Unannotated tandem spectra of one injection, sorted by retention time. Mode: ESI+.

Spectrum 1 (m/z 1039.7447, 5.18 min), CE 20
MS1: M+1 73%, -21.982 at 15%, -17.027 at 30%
≤ 10 %:
598.475; 326.244; 263.239
10–50 %:
1006.714; 600.498; 599.501; 406.212
> 50 %:
1005.708; 1004.710

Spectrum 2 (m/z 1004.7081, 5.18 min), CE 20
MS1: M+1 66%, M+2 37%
≤ 10 %:
744.516; 635.628; 601.505; 600.531; 598.496; 597.488; 570.477; 409.248; 408.229; 407.226; 398.370; 309.245; 308.231; 282.095; 215.188
10–50 %:
600.492; 406.218; 406.204; 382.284
> 50 %:
1004.712; 599.500

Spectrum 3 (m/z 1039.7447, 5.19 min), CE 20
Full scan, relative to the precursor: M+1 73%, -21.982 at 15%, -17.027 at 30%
≤ 10 %:
1006.744; 407.216; 406.188; 308.234
10–50 %:
1006.708; 600.495; 406.212
> 50 %:
1005.712; 1004.711; 599.505

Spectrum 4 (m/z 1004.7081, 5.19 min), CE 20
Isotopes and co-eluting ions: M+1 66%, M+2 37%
≤ 10 %:
601.533; 600.495; 597.488; 575.487; 570.476; 337.274; 308.222; 270.078; 217.201
10–50 %:
600.514; 407.214; 406.227; 406.214
> 50 %:
1004.708; 599.504

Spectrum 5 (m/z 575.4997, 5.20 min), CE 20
≤ 10 %:
353.313; 352.050; 350.395; 240.241; 215.179; 193.170; 193.156; 163.156; 153.127; 149.131; 135.117; 133.096; 128.100; 126.136; 107.093
10–50 %:
262.251
> 50 %:
575.498

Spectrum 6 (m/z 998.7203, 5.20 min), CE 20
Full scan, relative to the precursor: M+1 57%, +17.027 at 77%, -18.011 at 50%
≤ 10 %:
998.716; 969.727; 968.698; 778.397; 577.515; 407.214; 406.221; 406.201; 327.249
10–50 %:
981.708; 980.711; 576.504; 326.246
> 50 %:
575.502

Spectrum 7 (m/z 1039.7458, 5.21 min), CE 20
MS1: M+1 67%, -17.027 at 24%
≤ 10 %:
601.504; 498.259; 407.217
10–50 %:
1006.714; 1004.659; 600.504; 599.504; 406.222; 406.206
> 50 %:
1005.716; 1004.708

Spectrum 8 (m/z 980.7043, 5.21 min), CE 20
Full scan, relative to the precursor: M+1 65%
≤ 10 %:
577.496; 574.506; 574.482; 570.451; 408.199; 407.226; 407.208; 404.205; 310.268; 215.178; 163.146
10–50 %:
978.702; 576.504; 573.485; 408.231
> 50 %:
980.708; 575.500; 406.211

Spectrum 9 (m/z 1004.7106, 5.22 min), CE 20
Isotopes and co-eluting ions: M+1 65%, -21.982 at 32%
≤ 10 %:
601.525; 601.448; 600.543; 597.463; 570.468; 282.103; 163.153
10–50 %:
600.511; 407.205; 161.135
> 50 %:
599.506; 406.214

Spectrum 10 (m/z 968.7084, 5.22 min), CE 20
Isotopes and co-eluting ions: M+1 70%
≤ 10 %:
779.535; 577.512; 565.316; 558.466; 534.468; 394.208; 203.251; 203.178
10–50 %:
778.540; 576.505; 559.446; 177.164
> 50 %:
968.715; 575.502

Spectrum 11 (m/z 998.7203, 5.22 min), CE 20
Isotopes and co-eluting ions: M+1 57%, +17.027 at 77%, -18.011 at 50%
≤ 10 %:
968.734; 968.704; 577.511; 327.251
10–50 %:
981.707; 980.713; 969.713; 576.503; 406.209; 326.248
> 50 %:
575.500

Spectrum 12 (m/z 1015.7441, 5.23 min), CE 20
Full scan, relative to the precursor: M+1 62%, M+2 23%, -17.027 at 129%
≤ 10 %:
982.712; 969.705; 968.729; 968.680; 577.515; 574.491; 407.210; 327.253; 215.181
10–50 %:
981.715; 980.719; 979.703; 978.692; 576.507; 573.483; 406.215; 326.248
> 50 %:
575.503

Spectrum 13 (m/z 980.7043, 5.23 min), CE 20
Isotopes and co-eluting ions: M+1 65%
≤ 10 %:
577.503; 574.488; 407.231; 217.173; 215.178; 163.149
10–50 %:
978.704; 576.506; 573.490; 407.207
> 50 %:
980.715; 575.502; 408.230; 406.214

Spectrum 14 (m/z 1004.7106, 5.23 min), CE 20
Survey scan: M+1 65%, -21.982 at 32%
≤ 10 %:
598.480; 597.510; 597.481; 407.213; 404.198; 337.286; 215.192; 215.184; 184.115; 163.146
10–50 %:
600.507; 406.212
> 50 %:
1004.708; 599.499

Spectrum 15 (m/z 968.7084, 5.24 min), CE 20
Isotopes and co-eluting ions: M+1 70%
≤ 10 %:
577.509; 559.466; 394.218; 270.089; 135.119
10–50 %:
968.698; 778.534; 177.165
> 50 %:
576.508; 575.504

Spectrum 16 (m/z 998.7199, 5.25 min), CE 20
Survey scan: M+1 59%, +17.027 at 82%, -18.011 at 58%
≤ 10 %:
969.713; 577.514; 327.253
10–50 %:
981.719; 980.712; 968.704; 576.504; 406.215; 326.249
> 50 %:
575.501

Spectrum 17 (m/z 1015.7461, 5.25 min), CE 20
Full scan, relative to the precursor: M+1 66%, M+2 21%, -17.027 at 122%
≤ 10 %:
998.747; 982.706; 978.667; 968.745; 577.501; 573.504; 573.479; 407.229; 327.251
10–50 %:
981.717; 980.718; 980.680; 979.702; 978.714; 969.720; 968.698; 576.505; 574.496; 406.214; 326.249; 215.183
> 50 %:
575.500

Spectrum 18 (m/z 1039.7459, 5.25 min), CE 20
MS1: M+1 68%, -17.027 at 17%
≤ 10 %:
1006.687; 601.505
10–50 %:
1006.729; 600.513; 406.216; 215.180
> 50 %:
1005.715; 1004.713; 599.501

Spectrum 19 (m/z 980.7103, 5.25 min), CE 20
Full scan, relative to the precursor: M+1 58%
≤ 10 %:
846.592; 574.494; 409.239; 407.213; 282.099; 215.177
10–50 %:
978.704; 576.505; 575.486; 573.491; 163.155
> 50 %:
980.707; 575.505; 408.228; 406.214

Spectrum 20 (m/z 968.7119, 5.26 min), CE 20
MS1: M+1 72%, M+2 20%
≤ 10 %:
804.597; 779.521; 572.785; 534.482; 534.457; 394.228; 394.192; 382.308; 337.263; 313.267; 203.186; 174.132
10–50 %:
778.559; 778.522; 559.448; 558.477; 177.168; 177.157
> 50 %:
968.710; 576.504; 575.513; 575.492

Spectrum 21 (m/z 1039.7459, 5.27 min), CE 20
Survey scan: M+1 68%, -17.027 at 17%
≤ 10 %:
601.516; 407.212
10–50 %:
1006.725; 600.507; 406.214; 215.179
> 50 %:
1005.715; 1004.715; 599.502

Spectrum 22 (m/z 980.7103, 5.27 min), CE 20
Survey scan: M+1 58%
≤ 10 %:
574.511; 574.485; 404.223; 282.101; 261.214; 163.150
10–50 %:
978.703; 576.514; 573.486; 570.464; 409.240; 407.223
> 50 %:
980.710; 575.500; 408.228; 406.214

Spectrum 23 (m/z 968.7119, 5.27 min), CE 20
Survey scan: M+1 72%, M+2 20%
≤ 10 %:
778.508; 706.478; 693.899; 558.464; 394.220
10–50 %:
576.508; 177.166
> 50 %:
968.710; 575.505

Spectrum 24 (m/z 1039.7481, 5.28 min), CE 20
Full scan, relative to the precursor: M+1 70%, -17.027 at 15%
≤ 10 %:
601.518; 407.224
10–50 %:
1006.715; 600.509; 406.212; 215.179
> 50 %:
1005.716; 1004.711; 599.503

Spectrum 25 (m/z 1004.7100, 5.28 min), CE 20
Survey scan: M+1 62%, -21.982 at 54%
≤ 10 %:
601.536; 601.506; 570.458; 408.224; 407.229; 407.208; 406.174; 337.278; 308.236; 282.096; 215.183; 163.150
10–50 %:
600.513
> 50 %:
1004.706; 599.502; 406.213

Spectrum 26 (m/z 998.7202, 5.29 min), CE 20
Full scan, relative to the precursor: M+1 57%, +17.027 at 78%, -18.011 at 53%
≤ 10 %:
969.731; 969.693; 968.743; 577.530; 577.506; 577.476; 573.498
10–50 %:
981.714; 980.707; 576.508; 406.213; 326.249
> 50 %:
575.503

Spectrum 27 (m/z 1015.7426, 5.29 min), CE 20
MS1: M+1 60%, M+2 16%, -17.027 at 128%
≤ 10 %:
982.709; 969.736; 968.733; 766.564; 577.513; 575.691; 573.498; 573.475; 337.260; 215.181
10–50 %:
981.722; 979.702; 978.699; 592.279; 576.506; 574.494; 406.222; 406.203; 326.251; 326.233
> 50 %:
980.716; 575.507

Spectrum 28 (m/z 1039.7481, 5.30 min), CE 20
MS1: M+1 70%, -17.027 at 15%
≤ 10 %:
1006.759; 601.514; 600.534; 407.221
10–50 %:
1006.716; 600.503; 406.213; 215.181
> 50 %:
1005.714; 1004.711; 599.504

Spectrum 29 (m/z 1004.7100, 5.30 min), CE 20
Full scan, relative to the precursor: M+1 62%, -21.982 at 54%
≤ 10 %:
601.522; 598.489; 597.482; 571.473; 570.469; 356.290; 308.237; 263.235; 215.180; 173.124; 163.145
10–50 %:
600.508; 407.208; 406.213
> 50 %:
1004.710; 599.500

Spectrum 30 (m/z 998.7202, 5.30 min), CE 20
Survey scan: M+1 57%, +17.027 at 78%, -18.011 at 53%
≤ 10 %:
982.721; 981.751; 981.711; 969.720; 968.727; 966.726; 766.564; 577.531; 576.470; 327.255
10–50 %:
980.701; 577.501; 406.214; 326.247
> 50 %:
576.508; 575.506

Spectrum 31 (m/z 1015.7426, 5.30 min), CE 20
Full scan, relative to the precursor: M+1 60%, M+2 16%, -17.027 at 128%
≤ 10 %:
574.504
10–50 %:
982.743; 978.729; 978.689; 978.649; 968.706; 588.472; 575.475; 574.483; 573.486; 407.220; 406.218; 405.014; 388.287; 327.245; 215.184
> 50 %:
981.719; 980.719; 979.695; 576.510; 575.505; 326.247

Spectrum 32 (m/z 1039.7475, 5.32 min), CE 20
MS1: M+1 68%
≤ 10 %:
601.511; 407.221; 215.170; 163.146
10–50 %:
1006.714; 600.503; 406.212; 215.179
> 50 %:
1005.717; 1004.712; 599.503

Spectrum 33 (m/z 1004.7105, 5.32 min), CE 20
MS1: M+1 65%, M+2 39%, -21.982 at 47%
≤ 10 %:
601.499; 597.502; 597.480; 407.227; 407.210; 337.275; 215.194; 163.149
10–50 %:
600.511; 406.213; 215.179
> 50 %:
1004.709; 599.505

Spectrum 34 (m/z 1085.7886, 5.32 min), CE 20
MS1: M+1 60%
≤ 10 %:
1051.769; 1050.750; 1024.740; 1023.714; 790.512; 600.543; 407.222; 327.258; 326.226
10–50 %:
1022.739; 1006.725; 1004.690; 601.524; 406.207; 326.249; 279.233; 215.182
> 50 %:
1005.723; 1004.731; 600.501; 599.512; 599.483

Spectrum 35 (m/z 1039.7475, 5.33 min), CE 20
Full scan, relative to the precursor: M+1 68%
≤ 10 %:
407.219
10–50 %:
1006.722; 600.506; 406.214; 215.179
> 50 %:
1005.710; 1004.709; 599.503

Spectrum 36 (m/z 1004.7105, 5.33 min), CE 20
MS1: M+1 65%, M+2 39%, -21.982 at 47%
≤ 10 %:
601.609; 598.516; 572.486; 570.474; 407.214; 356.301; 240.070; 226.162; 159.102
10–50 %:
600.504; 406.219; 215.178
> 50 %:
1004.710; 599.503

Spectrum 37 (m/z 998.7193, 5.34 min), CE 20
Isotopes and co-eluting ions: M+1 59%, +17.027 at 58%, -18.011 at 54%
≤ 10 %:
982.742; 969.709; 575.371; 426.227; 337.249; 327.244; 306.276; 256.064; 207.177; 109.101
10–50 %:
998.729; 981.697; 980.720; 968.689; 577.524; 576.512; 575.525; 406.216; 326.251; 326.229
> 50 %:
575.501

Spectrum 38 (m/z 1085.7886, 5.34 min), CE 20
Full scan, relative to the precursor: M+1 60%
≤ 10 %:
1023.744; 1006.714; 601.495; 573.454; 406.226; 356.301; 327.258; 233.191
10–50 %:
1022.727; 1005.698; 600.506; 326.246
> 50 %:
1004.713; 599.504

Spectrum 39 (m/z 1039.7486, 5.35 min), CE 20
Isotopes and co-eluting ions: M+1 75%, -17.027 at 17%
≤ 10 %:
1006.648; 790.517; 601.508; 407.219
10–50 %:
600.505; 406.215; 215.182
> 50 %:
1006.722; 1005.713; 1004.711; 599.504

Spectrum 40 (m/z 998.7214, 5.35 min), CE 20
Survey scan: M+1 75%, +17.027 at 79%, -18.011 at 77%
≤ 10 %:
969.715; 819.531; 407.223; 406.215; 327.250; 189.178
10–50 %:
998.726; 981.717; 980.710; 577.529; 406.192; 326.249
> 50 %:
576.508; 575.506

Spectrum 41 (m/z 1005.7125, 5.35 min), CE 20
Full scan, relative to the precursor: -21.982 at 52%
≤ 10 %:
598.500; 408.244; 407.209; 244.073; 215.174
10–50 %:
1005.718; 600.509; 597.494; 406.211
> 50 %:
599.502

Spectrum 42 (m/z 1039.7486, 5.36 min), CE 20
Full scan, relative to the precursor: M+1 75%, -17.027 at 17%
≤ 10 %:
1007.702; 791.625; 791.532; 407.220; 308.223; 189.162; 163.149
10–50 %:
600.510; 406.228; 406.209; 215.180
> 50 %:
1006.728; 1005.711; 1004.708; 599.506

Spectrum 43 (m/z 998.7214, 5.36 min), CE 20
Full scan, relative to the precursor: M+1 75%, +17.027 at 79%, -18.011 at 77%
≤ 10 %:
982.719; 980.686; 969.717; 577.508; 573.493; 327.248
10–50 %:
981.710; 980.725; 576.505; 406.215; 326.249
> 50 %:
575.503

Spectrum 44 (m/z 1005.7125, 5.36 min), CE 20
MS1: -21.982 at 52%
≤ 10 %:
881.617; 601.493; 598.499; 597.515; 572.479; 407.233; 404.196; 218.193; 175.157; 163.149
10–50 %:
1005.713; 600.506; 599.526; 597.484; 408.227; 406.215
> 50 %:
599.497

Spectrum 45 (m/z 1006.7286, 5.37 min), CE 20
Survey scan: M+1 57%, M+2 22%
≤ 10 %:
601.511; 598.493; 597.495; 573.465; 572.492; 407.219; 407.134; 406.206; 217.198; 215.187; 124.107
10–50 %:
1004.692; 600.507; 599.524; 408.231
> 50 %:
1006.722; 599.498

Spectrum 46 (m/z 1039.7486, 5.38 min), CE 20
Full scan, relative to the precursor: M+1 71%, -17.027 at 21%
≤ 10 %:
1004.627; 790.520; 408.230; 406.228; 215.173; 175.147
10–50 %:
1006.768; 1005.674; 1004.753; 600.510; 406.207; 215.182
> 50 %:
1006.722; 1005.731; 1004.710; 599.503

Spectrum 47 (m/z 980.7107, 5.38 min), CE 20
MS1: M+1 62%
≤ 10 %:
573.488; 570.474; 408.244; 408.229; 407.217; 308.241
10–50 %:
576.509
> 50 %:
980.709; 575.505; 406.216

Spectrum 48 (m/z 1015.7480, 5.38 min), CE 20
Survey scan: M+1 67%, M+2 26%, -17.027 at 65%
≤ 10 %:
577.514; 576.519; 573.494; 407.218; 326.250
10–50 %:
982.707; 576.491; 406.214
> 50 %:
981.723; 980.712; 575.504

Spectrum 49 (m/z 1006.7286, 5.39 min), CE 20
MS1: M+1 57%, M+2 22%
≤ 10 %:
1004.672; 408.222; 407.220; 340.758; 175.153
10–50 %:
1004.727; 601.496; 598.496; 597.484; 408.241; 406.211
> 50 %:
1006.730; 600.508; 599.500

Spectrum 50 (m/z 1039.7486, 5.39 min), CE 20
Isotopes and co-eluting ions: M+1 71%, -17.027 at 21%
≤ 10 %:
1007.747; 790.541; 601.506; 599.449; 407.219; 310.262; 216.184; 215.184; 163.153
10–50 %:
600.503; 406.210; 215.173
> 50 %:
1006.725; 1005.713; 1004.712; 599.498

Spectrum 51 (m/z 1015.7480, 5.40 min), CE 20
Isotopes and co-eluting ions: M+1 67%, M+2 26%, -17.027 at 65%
≤ 10 %:
576.481; 407.220
10–50 %:
982.709; 576.510; 406.212
> 50 %:
981.714; 980.712; 575.505

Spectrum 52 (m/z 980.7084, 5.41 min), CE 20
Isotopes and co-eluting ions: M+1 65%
≤ 10 %:
577.513; 574.500; 573.488; 570.482; 408.224; 407.221; 308.235
10–50 %:
576.500; 406.216
> 50 %:
980.709; 575.502

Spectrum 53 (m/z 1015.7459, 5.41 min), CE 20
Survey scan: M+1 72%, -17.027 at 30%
≤ 10 %:
407.221
10–50 %:
982.715; 576.506; 406.214
> 50 %:
981.715; 980.711; 575.503

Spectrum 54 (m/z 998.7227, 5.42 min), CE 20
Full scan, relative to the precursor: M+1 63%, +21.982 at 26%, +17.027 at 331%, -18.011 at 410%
≤ 10 %:
996.705; 688.986; 574.500; 573.498; 427.266; 407.225; 268.062
10–50 %:
982.721; 577.510; 576.528; 576.505; 406.232; 406.213; 326.243
> 50 %:
981.716; 980.715; 575.500

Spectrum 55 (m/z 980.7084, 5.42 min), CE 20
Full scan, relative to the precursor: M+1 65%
≤ 10 %:
577.518; 573.485; 570.471; 408.225; 308.243; 239.240
10–50 %:
576.507; 407.221
> 50 %:
980.714; 575.504; 406.214

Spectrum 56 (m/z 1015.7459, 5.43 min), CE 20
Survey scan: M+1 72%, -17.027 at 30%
≤ 10 %:
407.229; 215.183
10–50 %:
982.731; 576.507; 406.214
> 50 %:
981.719; 980.715; 575.505

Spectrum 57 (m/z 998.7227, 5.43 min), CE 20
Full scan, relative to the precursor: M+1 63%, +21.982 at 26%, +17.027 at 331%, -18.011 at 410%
≤ 10 %:
998.712; 577.529; 577.506; 574.501; 573.497; 570.469; 407.228; 326.254
10–50 %:
982.717; 981.729; 981.688; 576.524; 576.499; 406.230; 406.211
> 50 %:
980.705; 575.502

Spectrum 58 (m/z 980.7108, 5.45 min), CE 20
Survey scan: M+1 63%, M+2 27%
≤ 10 %:
577.512; 215.182
10–50 %:
576.508; 407.215
> 50 %:
980.711; 575.505; 406.214

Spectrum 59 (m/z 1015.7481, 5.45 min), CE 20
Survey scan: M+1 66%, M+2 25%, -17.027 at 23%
≤ 10 %:
982.688; 407.207; 215.182
10–50 %:
982.728; 576.505; 406.214
> 50 %:
981.713; 980.710; 575.501

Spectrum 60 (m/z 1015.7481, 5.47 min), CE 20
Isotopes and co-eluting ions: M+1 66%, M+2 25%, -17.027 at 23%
≤ 10 %:
577.515; 407.219
10–50 %:
982.716; 576.507; 406.214; 215.181
> 50 %:
981.716; 980.708; 575.501

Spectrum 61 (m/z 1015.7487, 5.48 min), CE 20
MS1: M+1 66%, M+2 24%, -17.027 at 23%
≤ 10 %:
407.217
10–50 %:
982.718; 576.506; 406.213; 215.180
> 50 %:
981.712; 980.710; 575.503

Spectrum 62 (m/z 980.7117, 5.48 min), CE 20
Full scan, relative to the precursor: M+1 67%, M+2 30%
≤ 10 %:
577.510; 571.454; 407.224; 407.201; 308.241; 216.179; 215.180; 163.151; 109.103
10–50 %:
576.508
> 50 %:
980.706; 575.503; 406.216

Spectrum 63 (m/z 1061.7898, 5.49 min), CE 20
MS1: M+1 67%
≤ 10 %:
998.720; 981.745; 327.253; 215.182
10–50 %:
982.711; 981.710; 576.506; 406.212; 326.245
> 50 %:
980.712; 575.503

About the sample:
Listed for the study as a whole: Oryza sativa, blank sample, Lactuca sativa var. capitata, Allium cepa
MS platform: Waters Xevo G2 Q-Tof
Sample: tissue: rhizome; organism: Zingiber officinale
Project: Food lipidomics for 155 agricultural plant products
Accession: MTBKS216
